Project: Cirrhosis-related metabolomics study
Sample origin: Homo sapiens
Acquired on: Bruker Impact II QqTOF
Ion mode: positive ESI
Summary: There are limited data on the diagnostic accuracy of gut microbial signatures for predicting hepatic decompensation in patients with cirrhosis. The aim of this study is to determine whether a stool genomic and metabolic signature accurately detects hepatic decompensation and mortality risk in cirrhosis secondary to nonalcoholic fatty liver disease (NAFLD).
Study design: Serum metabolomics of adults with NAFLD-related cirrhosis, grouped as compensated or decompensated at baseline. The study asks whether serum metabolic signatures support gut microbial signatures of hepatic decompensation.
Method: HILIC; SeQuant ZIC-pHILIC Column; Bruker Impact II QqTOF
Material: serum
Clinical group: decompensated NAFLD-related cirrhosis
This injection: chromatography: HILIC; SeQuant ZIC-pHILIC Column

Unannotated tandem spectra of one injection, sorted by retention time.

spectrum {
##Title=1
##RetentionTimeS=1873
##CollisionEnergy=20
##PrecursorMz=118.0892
Product m/z;rel_int
72.0809;100
}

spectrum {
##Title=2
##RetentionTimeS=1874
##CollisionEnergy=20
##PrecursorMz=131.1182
Product m/z;rel_int
86.0966;100
}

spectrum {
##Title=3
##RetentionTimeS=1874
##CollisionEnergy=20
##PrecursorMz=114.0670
Product m/z;rel_int
70.0655;100
114.0673;84
}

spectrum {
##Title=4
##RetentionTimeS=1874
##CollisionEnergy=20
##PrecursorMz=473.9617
Product m/z;rel_int
473.9554;100
464.9540;98
}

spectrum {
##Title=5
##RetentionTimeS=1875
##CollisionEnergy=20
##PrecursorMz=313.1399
Product m/z;rel_int
91.0551;100
311.2011;31
149.0237;30
}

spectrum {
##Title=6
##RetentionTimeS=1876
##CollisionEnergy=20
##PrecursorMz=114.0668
Product m/z;rel_int
114.0661;100
70.0657;78
}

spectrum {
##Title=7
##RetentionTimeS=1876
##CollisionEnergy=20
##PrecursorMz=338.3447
Product m/z;rel_int
90.0546;100
338.3413;86
}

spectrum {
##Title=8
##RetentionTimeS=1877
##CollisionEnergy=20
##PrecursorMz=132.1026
Product m/z;rel_int
86.0968;100
}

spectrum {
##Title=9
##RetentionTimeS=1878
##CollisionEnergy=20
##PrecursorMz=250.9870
Product m/z;rel_int
223.9768;100
241.9873;90
196.9657;61
250.9872;55
}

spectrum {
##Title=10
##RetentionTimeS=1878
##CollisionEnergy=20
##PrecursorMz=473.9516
Product m/z;rel_int
464.9613;100
473.9552;95
}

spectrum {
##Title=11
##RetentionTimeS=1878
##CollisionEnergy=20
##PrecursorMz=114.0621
Product m/z;rel_int
70.0652;100
}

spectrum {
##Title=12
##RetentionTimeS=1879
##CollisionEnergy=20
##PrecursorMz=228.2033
Product m/z;rel_int
95.0858;100
81.0695;43
67.0541;42
83.0857;36
109.1016;26
}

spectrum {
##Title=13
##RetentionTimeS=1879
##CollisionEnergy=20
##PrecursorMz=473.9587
Product m/z;rel_int
473.9594;100
464.9608;86
465.9540;74
}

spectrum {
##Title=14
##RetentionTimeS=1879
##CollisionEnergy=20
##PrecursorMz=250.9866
Product m/z;rel_int
223.9761;100
241.9879;65
196.9660;55
250.9874;36
}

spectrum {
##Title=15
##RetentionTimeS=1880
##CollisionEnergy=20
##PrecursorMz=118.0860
Product m/z;rel_int
72.0807;100
}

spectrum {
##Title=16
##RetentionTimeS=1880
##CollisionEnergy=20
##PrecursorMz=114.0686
Product m/z;rel_int
114.0676;100
70.0648;63
}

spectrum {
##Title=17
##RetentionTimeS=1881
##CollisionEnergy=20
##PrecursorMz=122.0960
Product m/z;rel_int
122.0974;100
}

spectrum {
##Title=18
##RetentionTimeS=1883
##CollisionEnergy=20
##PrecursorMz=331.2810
Product m/z;rel_int
91.0546;100
149.0240;52
}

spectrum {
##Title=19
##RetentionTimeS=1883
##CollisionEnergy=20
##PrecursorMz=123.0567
Product m/z;rel_int
122.0961;100
}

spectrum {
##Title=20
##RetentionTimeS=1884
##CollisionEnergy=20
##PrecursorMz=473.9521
Product m/z;rel_int
464.9604;100
}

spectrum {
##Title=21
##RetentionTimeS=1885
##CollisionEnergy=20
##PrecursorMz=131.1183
Product m/z;rel_int
86.0970;100
}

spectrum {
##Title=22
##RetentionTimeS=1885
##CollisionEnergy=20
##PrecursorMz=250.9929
Product m/z;rel_int
241.9878;100
223.9768;94
196.9660;62
}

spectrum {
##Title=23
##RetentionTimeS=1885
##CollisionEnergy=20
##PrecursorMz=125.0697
Product m/z;rel_int
125.0709;100
}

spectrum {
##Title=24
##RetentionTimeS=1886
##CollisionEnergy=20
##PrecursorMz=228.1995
Product m/z;rel_int
95.0851;100
109.1019;56
67.0541;48
81.0708;43
83.0855;39
}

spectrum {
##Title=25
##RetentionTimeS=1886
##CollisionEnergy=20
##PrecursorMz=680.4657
Product m/z;rel_int
663.4532;100
664.4559;52
607.3932;19
665.4623;12
}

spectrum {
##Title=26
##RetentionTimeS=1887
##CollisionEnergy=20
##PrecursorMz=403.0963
Product m/z;rel_int
403.0923;100
385.0802;64
}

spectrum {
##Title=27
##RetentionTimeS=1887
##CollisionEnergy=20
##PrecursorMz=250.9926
Product m/z;rel_int
223.9763;100
241.9878;73
196.9646;38
}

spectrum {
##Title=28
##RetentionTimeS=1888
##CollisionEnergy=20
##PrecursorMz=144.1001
Product m/z;rel_int
121.9654;100
}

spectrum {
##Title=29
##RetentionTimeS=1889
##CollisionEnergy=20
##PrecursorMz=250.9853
Product m/z;rel_int
223.9769;100
196.9656;87
241.9863;85
250.9881;67
}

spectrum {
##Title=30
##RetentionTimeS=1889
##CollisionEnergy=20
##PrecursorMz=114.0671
Product m/z;rel_int
70.0650;100
114.0665;93
}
